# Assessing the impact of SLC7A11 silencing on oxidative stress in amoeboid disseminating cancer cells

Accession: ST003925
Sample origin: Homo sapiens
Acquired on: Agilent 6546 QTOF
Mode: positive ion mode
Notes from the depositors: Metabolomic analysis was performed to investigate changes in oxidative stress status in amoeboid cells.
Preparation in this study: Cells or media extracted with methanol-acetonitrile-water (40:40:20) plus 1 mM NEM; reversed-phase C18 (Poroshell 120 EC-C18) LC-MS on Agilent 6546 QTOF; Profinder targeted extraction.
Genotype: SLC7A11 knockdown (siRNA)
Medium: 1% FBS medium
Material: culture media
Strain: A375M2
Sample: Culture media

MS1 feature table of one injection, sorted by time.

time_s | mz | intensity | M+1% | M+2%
310 | 310.058 | 6.4e3 | - | -
311 | 122.059 | 8.5e3 | - | -
312 | 334.019 | 1.5e4 | - | -
313 | 226.044 | 3.1e4 | 13 | -
313 | 424.098 | 8.1e3 | - | -
314 | 130.085 | 2.5e4 | - | -
314 | 181.096 | 2.3e4 | - | -
314 | 316.122 | 1.6e4 | 16 | -
315 | 199.070 | 1.1e4 | - | -
316 | 104.052 | 2.4e4 | - | -
316 | 220.027 | 2.2e4 | - | -
316 | 147.112 | 7.6e3 | - | -
317 | 133.031 | 3.7e4 | 9 | -
317 | 102.054 | 2.0e4 | - | -
317 | 486.068 | 1.2e4 | - | -
317 | 188.004 | 7.2e3 | - | -
317 | 369.077 | 7.1e3 | - | -
319 | 254.148 | 9.4e3 | - | -
319 | 582.171 | 7.6e3 | - | -
320 | 104.056 | 9.6e3 | - | -
321 | 401.099 | 1.8e4 | - | -
321 | 135.067 | 1.3e4 | - | -
321 | 138.064 | 1.3e4 | - | -
321 | 206.011 | 6.5e3 | - | -
324 | 290.003 | 1.5e4 | - | -
324 | 266.032 | 7.5e3 | - | -
325 | 125.048 | 8.6e3 | - | -
326 | 471.076 | 2.2e4 | 20 | -
326 | 252.030 | 1.1e4 | - | -
326 | 471.978 | 6.6e3 | - | -
327 | 465.965 | 4.2e4 | 8 | -
327 | 108.080 | 2.3e4 | - | -
327 | 214.926 | 8.3e3 | - | -
327 | 717.013 | 8.1e3 | 21 | -
327 | 107.055 | 7.8e3 | - | -
327 | 251.054 | 7.7e3 | - | -
328 | 296.020 | 1.6e4 | - | -
329 | 118.016 | 3.8e4 | 5 | 8
329 | 138.081 | 1.0e4 | - | -
329 | 244.015 | 9.6e3 | - | -
329 | 433.129 | 9.0e3 | 22 | -
329 | 230.059 | 7.4e3 | - | -
329 | 455.098 | 6.7e3 | 41 | -
329 | 318.001 | 6.4e3 | - | -
330 | 117.056 | 3.0e4 | - | -
330 | 205.048 | 9.9e3 | - | -
330 | 717.017 | 7.0e3 | - | -
331 | 165.024 | 4.5e4 | 7 | 6
331 | 148.046 | 2.4e4 | - | -
331 | 541.052 | 1.3e4 | - | -
331 | 121.071 | 1.1e4 | - | -
331 | 641.928 | 1.1e4 | - | -
331 | 525.084 | 8.6e3 | - | -
331 | 128.016 | 8.5e3 | - | -
331 | 449.988 | 8.3e3 | 26 | -
331 | 276.034 | 7.6e3 | - | -
331 | 101.038 | 7.2e3 | - | -
331 | 290.012 | 6.5e3 | - | -
332 | 183.083 | 3.9e4 | - | -
332 | 206.060 | 1.6e4 | - | -
332 | 487.946 | 1.6e4 | - | -
332 | 275.041 | 1.2e4 | - | -
332 | 258.107 | 1.0e4 | - | -
332 | 118.040 | 8.6e3 | - | -
332 | 159.042 | 6.9e3 | - | -
333 | 112.050 | 1.7e4 | - | -
333 | 149.048 | 1.5e4 | - | -
333 | 503.913 | 8.3e3 | - | -
334 | 280.088 | 1.6e4 | - | -
336 | 417.971 | 1.3e4 | - | -
336 | 385.132 | 7.1e3 | 29 | -
337 | 363.153 | 1.2e4 | 29 | -
338 | 922.003 | 8.4e3 | - | -
338 | 571.952 | 7.0e3 | - | -
339 | 395.990 | 4.2e4 | - | -
339 | 380.012 | 8.5e3 | - | -
340 | 169.105 | 1.1e4 | - | -
340 | 433.937 | 9.8e3 | - | -
340 | 374.914 | 7.2e3 | - | -
341 | 205.065 | 7.9e3 | - | -
343 | 170.099 | 1.3e4 | - | -
343 | 218.888 | 7.4e3 | - | -
345 | 237.083 | 2.5e4 | 14 | -
347 | 236.898 | 2.9e4 | - | -
347 | 214.926 | 1.3e4 | - | -
347 | 566.842 | 7.8e3 | - | -
348 | 220.035 | 9.3e3 | - | -
350 | 118.920 | 4.9e4 | - | -
350 | 252.142 | 9.1e3 | - | -
351 | 180.929 | 1.1e4 | - | -
352 | 434.843 | 1.0e4 | - | -
352 | 242.915 | 1.0e4 | - | -
352 | 588.822 | 7.1e3 | - | -
353 | 428.826 | 1.9e4 | - | -
353 | 566.842 | 7.9e3 | - | -
353 | 117.930 | 7.3e3 | - | -
354 | 298.868 | 1.1e4 | - | -
355 | 328.098 | 3.5e4 | - | -
356 | 412.860 | 2.0e4 | - | -
356 | 116.940 | 1.9e4 | - | -
356 | 202.923 | 9.5e3 | - | -
357 | 198.939 | 1.7e4 | - | -
357 | 246.933 | 8.2e3 | - | -
357 | 230.889 | 7.3e3 | - | -
358 | 390.880 | 3.9e4 | - | -
358 | 102.925 | 1.8e4 | - | -
358 | 245.049 | 9.4e3 | - | -
359 | 223.067 | 4.4e4 | 13 | -
360 | 436.975 | 7.7e3 | - | -
361 | 239.032 | 1.1e4 | - | -
361 | 140.949 | 6.5e3 | - | -
362 | 414.995 | 2.6e4 | 12 | -
362 | 102.054 | 1.7e4 | - | -
362 | 374.903 | 1.0e4 | - | -
363 | 431.058 | 1.4e4 | 19 | -
363 | 127.086 | 8.5e3 | - | -
363 | 922.004 | 8.1e3 | 23 | -
363 | 204.089 | 6.5e3 | - | -
364 | 428.924 | 2.5e4 | 11 | -
364 | 173.091 | 7.5e3 | - | -
364 | 450.905 | 6.7e3 | - | -
364 | 100.038 | 6.6e3 | - | -
365 | 236.996 | 3.2e4 | - | -
365 | 626.867 | 6.6e3 | - | -
366 | 423.005 | 4.4e4 | 15 | 6
366 | 111.007 | 2.4e4 | - | -
366 | 390.965 | 1.7e4 | 24 | 23
366 | 124.990 | 1.6e4 | - | -
366 | 139.002 | 1.6e4 | - | -
366 | 230.980 | 1.5e4 | - | -
366 | 407.029 | 1.4e4 | 30 | -
366 | 598.968 | 1.4e4 | - | -
366 | 102.036 | 1.1e4 | - | -
366 | 208.066 | 1.1e4 | - | -
366 | 642.930 | 7.0e3 | - | -
367 | 615.031 | 1.3e4 | 26 | -
367 | 582.905 | 1.1e4 | - | -
367 | 620.947 | 1.1e4 | - | -
367 | 444.987 | 1.0e4 | - | -
367 | 126.969 | 1.0e4 | - | -
367 | 604.885 | 8.2e3 | - | -
368 | 444.890 | 1.6e4 | - | -
368 | 412.956 | 1.0e4 | - | -
369 | 502.095 | 1.1e4 | 27 | -
369 | 434.940 | 1.0e4 | - | -
371 | 126.935 | 8.5e3 | - | -
373 | 158.960 | 4.5e4 | - | -
373 | 176.970 | 3.2e4 | - | -
373 | 376.891 | 6.6e3 | - | -
378 | 110.975 | 1.8e4 | - | -
378 | 370.889 | 7.3e3 | - | -
379 | 332.942 | 1.3e4 | - | -
379 | 138.969 | 6.7e3 | - | -
380 | 156.980 | 1.2e4 | - | -
380 | 237.083 | 1.1e4 | - | -
381 | 169.105 | 1.1e4 | - | -
382 | 129.101 | 2.8e4 | - | -
382 | 273.137 | 1.0e4 | - | -
382 | 418.877 | 6.9e3 | - | -
382 | 143.117 | 6.6e3 | - | -
383 | 327.981 | 1.1e4 | - | -
383 | 519.921 | 8.8e3 | - | -
384 | 220.934 | 3.4e4 | - | -
384 | 286.021 | 1.2e4 | - | -
384 | 396.895 | 9.4e3 | - | -
384 | 124.023 | 8.8e3 | - | -
385 | 260.195 | 3.7e4 | 16 | -
385 | 167.996 | 3.1e4 | 9 | -
385 | 121.990 | 2.7e4 | - | -
385 | 174.012 | 2.0e4 | - | -
385 | 365.940 | 1.4e4 | - | -
385 | 215.101 | 1.1e4 | - | -
385 | 198.023 | 1.0e4 | - | -
385 | 445.115 | 7.3e3 | - | -
386 | 297.037 | 3.8e4 | 17 | -
386 | 152.031 | 3.7e4 | 8 | -
386 | 473.000 | 3.6e4 | 15 | -
386 | 140.001 | 3.3e4 | - | -
386 | 426.079 | 2.4e4 | 23 | -
386 | 423.133 | 1.5e4 | 33 | 23
386 | 494.981 | 1.2e4 | - | -
386 | 327.065 | 1.1e4 | - | -
386 | 381.905 | 1.1e4 | - | -
386 | 410.101 | 1.1e4 | 43 | -
386 | 124.036 | 1.1e4 | - | -
386 | 151.047 | 9.0e3 | - | -
386 | 457.023 | 7.3e3 | - | -
386 | 251.032 | 7.0e3 | - | -
386 | 343.043 | 6.8e3 | - | -
387 | 277.078 | 5.2e4 | 17 | -
387 | 555.121 | 9.5e3 | - | -
387 | 252.142 | 9.1e3 | - | -
387 | 653.020 | 6.8e3 | - | -
388 | 439.111 | 4.3e4 | 20 | -
388 | 276.094 | 3.0e4 | - | -
388 | 214.001 | 1.3e4 | - | -
388 | 428.131 | 1.1e4 | 41 | -
389 | 249.053 | 1.4e4 | - | -
389 | 487.035 | 1.2e4 | - | -
389 | 475.052 | 1.0e4 | - | -
